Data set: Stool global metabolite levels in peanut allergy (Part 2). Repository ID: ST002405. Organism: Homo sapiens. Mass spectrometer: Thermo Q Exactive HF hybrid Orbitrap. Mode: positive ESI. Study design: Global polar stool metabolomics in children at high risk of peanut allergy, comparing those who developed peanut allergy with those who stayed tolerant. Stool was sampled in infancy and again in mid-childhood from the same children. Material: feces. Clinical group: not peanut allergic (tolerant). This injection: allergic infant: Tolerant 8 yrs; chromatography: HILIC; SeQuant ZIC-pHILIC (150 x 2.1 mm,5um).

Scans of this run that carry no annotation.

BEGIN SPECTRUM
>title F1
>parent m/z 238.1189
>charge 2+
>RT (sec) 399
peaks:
70.066 1; 76.424 1; 79.709 1; 83.465 1; 83.527 1; 96.204 1; 105.045 2; 107.863 1; 109.048 1; 123.092 1;
132.057 4; 132.081 4; 133.064 15; 134.072 4; 146.072 6; 149.047 1; 150.055 2; 150.067 4; 152.071 1; 157.064 8;
158.072 17; 159.080 5; 160.087 10; 170.072 2; 172.088 2; 178.087 2; 183.079 2; 184.087 7; 185.082 1; 192.066 9;
192.086 3; 192.103 6; 202.097 14; 218.015 1; 220.108 100; 238.119 68
END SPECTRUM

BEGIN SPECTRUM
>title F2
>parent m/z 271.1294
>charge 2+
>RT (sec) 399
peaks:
70.066 1; 80.050 1; 84.081 1; 92.050 1; 94.065 1; 95.061 1; 105.070 1; 106.065 1; 107.061 1; 107.871 1;
119.061 1; 120.069 1; 121.076 1; 131.060 1; 132.069 2; 133.076 8; 134.084 2; 135.092 1; 145.076 4; 147.092 4;
159.092 4; 161.072 1; 161.107 1; 163.087 1; 175.086 5; 179.082 6; 187.086 1; 189.102 5; 193.097 3; 205.098 1;
207.113 2; 217.098 8; 223.108 3; 235.108 10; 253.118 23; 271.129 100
END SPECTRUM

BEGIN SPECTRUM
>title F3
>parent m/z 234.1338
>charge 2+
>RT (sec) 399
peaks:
55.055 4; 56.050 3; 69.034 16; 69.071 4; 70.066 12; 72.082 13; 74.061 3; 77.931 3; 83.150 3; 83.298 3;
84.081 3; 86.061 5; 87.044 3; 87.058 3; 87.254 3; 95.973 4; 98.060 11; 99.045 42; 115.064 3; 116.071 3;
118.087 23; 121.770 4; 126.092 3; 142.122 4; 144.102 5; 144.994 3; 153.055 5; 170.117 13; 172.096 4; 174.113 10;
188.128 86; 190.108 28; 198.112 4; 216.123 51; 217.032 3; 234.134 100
END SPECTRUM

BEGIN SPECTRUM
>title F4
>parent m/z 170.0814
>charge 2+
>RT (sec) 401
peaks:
55.055 1; 56.050 5; 67.660 2; 69.034 3; 70.691 2; 73.549 2; 76.768 2; 76.783 2; 76.848 2; 79.055 5;
80.050 1; 80.964 2; 81.071 2; 82.066 8; 83.050 3; 83.887 2; 83.903 2; 84.045 43; 86.061 6; 86.358 2;
87.045 27; 92.082 2; 96.081 12; 96.220 2; 100.076 12; 110.061 37; 111.045 9; 124.076 100; 124.112 4; 126.055 2;
128.071 14; 142.086 6; 142.097 2; 152.071 55; 170.081 76; 184.466 1
END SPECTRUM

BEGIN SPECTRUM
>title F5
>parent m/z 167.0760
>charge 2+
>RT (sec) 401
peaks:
58.933 1; 70.692 1; 73.186 1; 76.379 1; 76.402 1; 78.034 1; 79.776 1; 79.840 1; 79.855 1; 79.870 1;
80.050 1; 83.477 1; 83.484 1; 83.504 1; 83.511 1; 86.357 1; 87.440 1; 94.029 4; 97.060 1; 101.019 1;
104.014 2; 104.058 3; 107.871 1; 108.028 1; 120.081 3; 121.085 18; 124.051 1; 125.055 6; 125.071 1; 139.087 1;
140.034 11; 143.064 1; 149.047 1; 149.071 3; 150.050 9; 167.076 100
END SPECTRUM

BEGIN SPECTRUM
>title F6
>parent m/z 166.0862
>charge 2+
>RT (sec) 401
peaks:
55.030 5; 67.030 5; 69.046 8; 79.030 6; 94.041 6; 96.056 9; 103.055 14; 107.025 10; 120.081 100; 121.051 5;
124.051 48; 142.061 8; 149.046 100
END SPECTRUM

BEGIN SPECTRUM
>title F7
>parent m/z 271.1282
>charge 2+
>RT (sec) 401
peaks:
65.039 1; 79.055 1; 80.050 1; 84.082 1; 105.070 1; 106.065 1; 107.061 2; 108.069 1; 110.060 1; 119.061 2;
120.069 1; 121.076 1; 131.061 3; 132.068 1; 133.076 8; 134.084 1; 145.076 5; 147.092 5; 157.076 1; 159.092 3;
161.107 2; 163.087 1; 175.087 5; 179.082 8; 187.087 3; 189.102 5; 193.097 2; 205.097 2; 207.113 3; 217.097 11;
223.108 4; 225.123 1; 235.108 14; 253.071 1; 253.118 23; 271.129 100
END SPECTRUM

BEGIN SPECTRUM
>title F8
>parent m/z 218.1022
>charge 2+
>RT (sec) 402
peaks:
56.050 8; 68.050 13; 70.066 2; 71.050 3; 73.011 3; 74.061 2; 76.755 2; 76.777 2; 76.786 2; 76.790 2;
80.240 3; 81.034 6; 82.066 7; 83.927 3; 84.045 30; 86.356 2; 87.875 2; 87.881 2; 92.108 2; 110.080 3;
114.055 14; 121.776 2; 126.091 14; 130.050 25; 142.050 23; 154.086 52; 170.082 4; 172.079 3; 172.097 9; 172.133 3;
174.103 7; 182.080 13; 200.092 100; 200.111 17; 200.128 4; 218.102 47
END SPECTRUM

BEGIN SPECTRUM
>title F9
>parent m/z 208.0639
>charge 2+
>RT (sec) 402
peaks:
56.050 10; 57.034 1; 60.045 2; 68.050 9; 74.024 8; 75.027 3; 98.061 37; 102.055 3; 112.076 3; 113.060 1;
144.066 100; 160.098 4; 166.053 11; 172.097 12; 190.055 5; 190.108 40; 208.062 6
END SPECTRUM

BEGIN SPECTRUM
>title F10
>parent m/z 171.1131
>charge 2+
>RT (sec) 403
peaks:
58.066 5; 67.055 3; 68.050 4; 72.045 2; 81.046 4; 84.045 2; 89.071 2; 94.066 5; 95.061 37; 96.069 100;
97.077 17; 109.076 5; 125.071 49; 125.107 3; 130.050 2; 135.092 6; 141.066 2; 153.066 2; 153.102 19; 171.112 66
END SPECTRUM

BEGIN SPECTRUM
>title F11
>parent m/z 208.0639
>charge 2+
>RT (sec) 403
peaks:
56.050 10; 60.045 2; 68.050 7; 74.024 7; 74.061 2; 75.027 2; 83.936 1; 84.045 1; 86.061 2; 98.061 35;
102.055 3; 112.076 3; 136.062 1; 144.066 100; 148.097 1; 160.097 4; 166.053 12; 172.097 15; 190.054 5; 190.108 41;
208.066 6
END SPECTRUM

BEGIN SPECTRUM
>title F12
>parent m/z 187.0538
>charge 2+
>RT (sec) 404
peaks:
55.055 1; 68.050 6; 70.066 3; 76.825 1; 84.046 2; 86.061 2; 86.357 1; 88.022 1; 95.061 100; 97.040 1;
100.076 1; 107.061 1; 113.035 7; 115.051 3; 116.071 10; 121.040 3; 121.077 3; 139.050 1; 139.086 6; 141.048 1;
144.077 1; 151.087 2; 169.097 21; 187.054 7
END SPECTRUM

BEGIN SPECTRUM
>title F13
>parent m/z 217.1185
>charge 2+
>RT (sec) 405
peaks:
56.050 6; 61.029 5; 70.066 6; 74.061 4; 95.061 4; 96.069 2; 100.077 1; 109.077 60; 116.071 9; 121.076 4;
122.084 6; 135.092 4; 151.087 1; 153.049 2; 181.098 8; 199.053 6; 199.108 100; 217.119 63
END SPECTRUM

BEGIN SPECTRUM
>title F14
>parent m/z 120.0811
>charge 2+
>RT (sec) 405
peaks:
53.039 1; 77.039 1; 91.055 5; 93.071 7; 95.050 3; 103.055 40; 105.045 2; 118.066 1; 120.081 100
END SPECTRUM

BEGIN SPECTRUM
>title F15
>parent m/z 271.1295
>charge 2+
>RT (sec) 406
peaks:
65.040 1; 70.066 1; 76.824 1; 79.055 1; 84.033 1; 84.081 1; 94.066 1; 105.071 1; 106.066 1; 107.878 1;
120.069 1; 121.076 3; 131.061 3; 132.069 1; 133.076 5; 134.084 1; 135.092 1; 145.076 6; 147.092 4; 149.070 1;
152.682 1; 159.091 4; 161.071 1; 163.087 1; 175.087 4; 179.082 6; 187.087 4; 189.103 4; 193.097 3; 205.098 3;
207.114 1; 217.098 7; 223.108 4; 235.108 9; 253.118 24; 271.129 100
END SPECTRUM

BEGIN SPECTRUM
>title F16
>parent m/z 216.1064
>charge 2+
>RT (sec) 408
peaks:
55.055 5; 56.050 5; 69.035 2; 70.066 2; 72.082 2; 73.085 2; 74.061 11; 76.872 2; 76.879 2; 76.922 2;
77.944 1; 80.293 1; 84.016 2; 84.023 2; 84.045 2; 95.057 4; 99.045 2; 107.061 2; 107.880 1; 108.064 4;
109.072 2; 123.088 2; 130.050 2; 134.079 10; 137.071 4; 138.075 10; 144.077 3; 150.074 2; 152.090 5; 162.074 9;
170.081 5; 170.118 2; 180.085 31; 184.478 1; 198.095 39; 216.106 100
END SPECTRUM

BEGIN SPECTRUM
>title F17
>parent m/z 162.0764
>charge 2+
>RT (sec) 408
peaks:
54.126 2; 56.050 18; 58.066 6; 60.045 3; 70.154 2; 74.061 20; 76.353 2; 76.384 2; 79.055 2; 79.700 2;
79.751 2; 79.916 2; 83.447 2; 83.487 2; 83.596 2; 84.045 100; 85.030 2; 86.097 7; 86.362 2; 87.341 2;
91.704 2; 96.222 2; 102.055 43; 106.050 9; 106.066 3; 116.071 16; 118.065 2; 120.066 36; 121.085 2; 121.782 2;
126.055 5; 134.060 9; 144.066 86; 144.102 2; 162.077 17; 181.715 2
END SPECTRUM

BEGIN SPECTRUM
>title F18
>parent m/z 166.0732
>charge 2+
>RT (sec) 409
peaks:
79.055 2; 91.055 1; 93.070 3; 103.055 16; 107.050 1; 120.081 100; 131.049 3; 149.046 2; 149.060 2; 166.072 12
END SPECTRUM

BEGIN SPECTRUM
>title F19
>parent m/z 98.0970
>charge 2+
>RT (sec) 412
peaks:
51.276 1; 51.479 1; 54.126 1; 55.055 28; 56.050 22; 56.966 2; 58.931 1; 58.936 1; 69.058 2; 70.066 5;
73.163 1; 76.432 2; 77.823 1; 77.941 1; 79.914 1; 79.919 1; 81.034 2; 81.071 21; 83.381 2; 83.552 1;
91.783 2; 98.097 100; 107.877 1
END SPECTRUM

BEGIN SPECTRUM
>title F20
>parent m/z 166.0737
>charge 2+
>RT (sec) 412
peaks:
79.055 2; 91.055 2; 93.071 3; 103.055 17; 107.050 1; 120.081 100; 131.049 3; 149.060 2; 166.072 3
END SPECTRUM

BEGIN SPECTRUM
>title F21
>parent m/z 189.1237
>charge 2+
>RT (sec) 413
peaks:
58.932 2; 69.071 6; 70.066 4; 72.082 5; 75.056 9; 76.801 1; 80.249 1; 83.733 1; 83.939 2; 84.045 2;
86.061 1; 86.097 85; 86.358 1; 90.056 2; 92.059 1; 95.061 2; 101.071 1; 107.876 2; 114.055 1; 118.087 2;
118.865 1; 121.776 1; 129.065 1; 130.050 2; 132.102 79; 142.772 1; 143.072 7; 143.118 100; 147.077 7; 171.113 5;
182.095 1; 189.122 22
END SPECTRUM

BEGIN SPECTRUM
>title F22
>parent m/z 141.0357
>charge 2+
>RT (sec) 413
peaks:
54.035 4; 68.050 6; 95.061 100; 96.069 89; 97.077 7; 123.056 12
END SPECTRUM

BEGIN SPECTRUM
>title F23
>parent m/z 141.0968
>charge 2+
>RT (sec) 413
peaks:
54.035 3; 68.050 6; 95.061 100; 96.069 89; 97.077 7; 123.056 11
END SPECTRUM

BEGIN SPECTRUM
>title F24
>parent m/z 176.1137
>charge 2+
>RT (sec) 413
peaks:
56.050 1; 70.066 2; 72.082 1; 84.082 2; 85.075 2; 86.061 8; 98.061 2; 98.078 2; 100.076 1; 100.094 3;
111.082 17; 112.076 6; 112.112 1; 114.073 1; 129.105 100; 130.086 11; 130.123 11; 140.069 2; 140.080 2; 158.081 11;
176.113 9
END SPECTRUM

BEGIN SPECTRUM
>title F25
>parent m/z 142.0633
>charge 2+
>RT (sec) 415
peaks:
69.054 5; 95.061 24; 96.064 100; 97.072 93; 98.080 8; 124.059 14
END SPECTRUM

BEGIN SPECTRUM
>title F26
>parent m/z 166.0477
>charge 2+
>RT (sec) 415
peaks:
79.055 2; 91.055 2; 93.070 3; 103.055 18; 107.050 1; 120.081 100; 131.049 3; 149.060 2
END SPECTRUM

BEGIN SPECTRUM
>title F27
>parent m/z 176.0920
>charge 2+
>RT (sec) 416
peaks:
85.075 2; 86.061 4; 98.061 1; 98.078 2; 100.094 3; 111.081 17; 112.076 3; 129.105 100; 130.086 5; 130.123 4;
140.070 1; 140.081 3; 158.080 5; 176.092 2
END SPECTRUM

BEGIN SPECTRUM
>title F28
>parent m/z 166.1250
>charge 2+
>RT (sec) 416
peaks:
79.055 2; 91.055 2; 93.070 2; 103.055 16; 107.050 1; 120.081 100; 131.049 3; 149.060 2
END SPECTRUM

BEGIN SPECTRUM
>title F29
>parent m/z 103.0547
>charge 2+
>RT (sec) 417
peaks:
51.024 1; 51.485 1; 53.039 9; 64.413 1; 70.512 1; 70.580 1; 70.647 1; 73.540 1; 73.585 1; 73.689 1;
73.748 1; 76.819 1; 76.834 1; 76.870 1; 76.906 1; 76.926 1; 76.951 1; 77.040 6; 77.941 1; 80.322 1;
80.365 1; 80.386 1; 83.958 1; 83.984 1; 84.080 1; 84.086 1; 86.359 1; 87.904 1; 87.910 1; 88.040 1;
89.836 1; 92.141 1; 95.050 22; 103.055 100; 105.045 14; 107.876 1
END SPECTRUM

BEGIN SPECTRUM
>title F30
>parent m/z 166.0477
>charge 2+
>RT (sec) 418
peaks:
79.055 1; 91.055 1; 93.070 2; 103.055 12; 107.050 1; 120.081 100; 131.049 4; 149.060 2
END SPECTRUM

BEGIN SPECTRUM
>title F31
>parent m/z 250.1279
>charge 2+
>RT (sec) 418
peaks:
55.055 4; 58.066 1; 69.034 3; 72.082 10; 76.189 1; 76.273 1; 83.337 1; 83.368 1; 84.082 5; 85.029 2;
86.097 1; 87.032 9; 113.108 1; 118.087 3; 131.058 4; 131.549 1; 168.103 6; 186.113 41; 196.097 3; 204.123 23;
214.108 38; 232.118 100; 250.129 15
END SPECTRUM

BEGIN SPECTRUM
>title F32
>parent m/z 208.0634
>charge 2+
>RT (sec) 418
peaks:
56.050 9; 60.045 2; 68.050 8; 74.024 6; 75.027 2; 98.061 31; 102.055 3; 103.055 5; 104.058 10; 112.076 2;
113.060 3; 120.081 21; 121.085 49; 144.066 100; 150.064 1; 166.053 11; 166.086 7; 167.090 26; 172.097 2; 190.054 4;
190.108 11; 208.064 6
END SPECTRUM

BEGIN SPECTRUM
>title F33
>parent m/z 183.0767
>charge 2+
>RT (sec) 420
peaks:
56.050 2; 68.050 3; 80.051 1; 82.066 2; 92.050 4; 94.066 7; 95.061 2; 109.076 2; 110.061 2; 110.072 1;
119.061 5; 120.069 4; 137.071 18; 140.071 8; 165.066 100; 183.076 35
END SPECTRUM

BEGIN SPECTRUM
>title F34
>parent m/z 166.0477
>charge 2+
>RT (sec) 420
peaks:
79.055 2; 91.055 2; 93.070 3; 103.055 17; 107.050 1; 120.081 100; 131.049 3; 149.060 2
END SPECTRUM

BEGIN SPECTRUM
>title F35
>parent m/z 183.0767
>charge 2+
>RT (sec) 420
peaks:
56.050 2; 68.050 3; 82.066 1; 92.050 3; 94.066 8; 95.061 1; 109.077 3; 110.061 2; 110.072 1; 119.061 4;
120.068 4; 137.071 18; 140.071 8; 165.066 100; 183.076 36
END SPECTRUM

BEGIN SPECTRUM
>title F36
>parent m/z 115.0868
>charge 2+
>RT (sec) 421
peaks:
70.066 100; 87.093 1; 97.077 6; 115.087 27
END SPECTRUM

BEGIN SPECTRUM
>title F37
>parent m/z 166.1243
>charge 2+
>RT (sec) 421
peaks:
79.055 2; 91.055 2; 93.071 3; 103.055 16; 107.049 1; 120.081 100; 131.049 4; 149.060 2
END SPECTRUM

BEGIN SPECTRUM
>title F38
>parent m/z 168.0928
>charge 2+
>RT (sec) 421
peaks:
78.968 2; 79.055 2; 93.070 3; 103.055 16; 104.058 5; 105.061 13; 109.054 2; 112.040 6; 120.081 100; 121.085 25;
122.061 3; 122.088 73; 133.056 4; 140.035 6; 140.071 2; 150.055 3; 151.065 3; 168.091 13
END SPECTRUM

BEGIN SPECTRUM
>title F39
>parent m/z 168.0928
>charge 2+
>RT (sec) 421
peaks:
78.968 3; 79.055 2; 93.070 3; 95.077 2; 103.055 16; 104.058 5; 105.061 12; 112.040 5; 120.081 100; 121.085 26;
122.060 3; 122.088 81; 133.056 4; 140.034 6; 140.071 3; 150.054 3; 151.066 3; 168.091 14
END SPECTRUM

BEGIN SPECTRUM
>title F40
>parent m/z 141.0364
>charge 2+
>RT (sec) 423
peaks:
54.035 3; 68.050 7; 81.046 2; 95.061 100; 96.069 90; 97.077 6; 123.056 11
END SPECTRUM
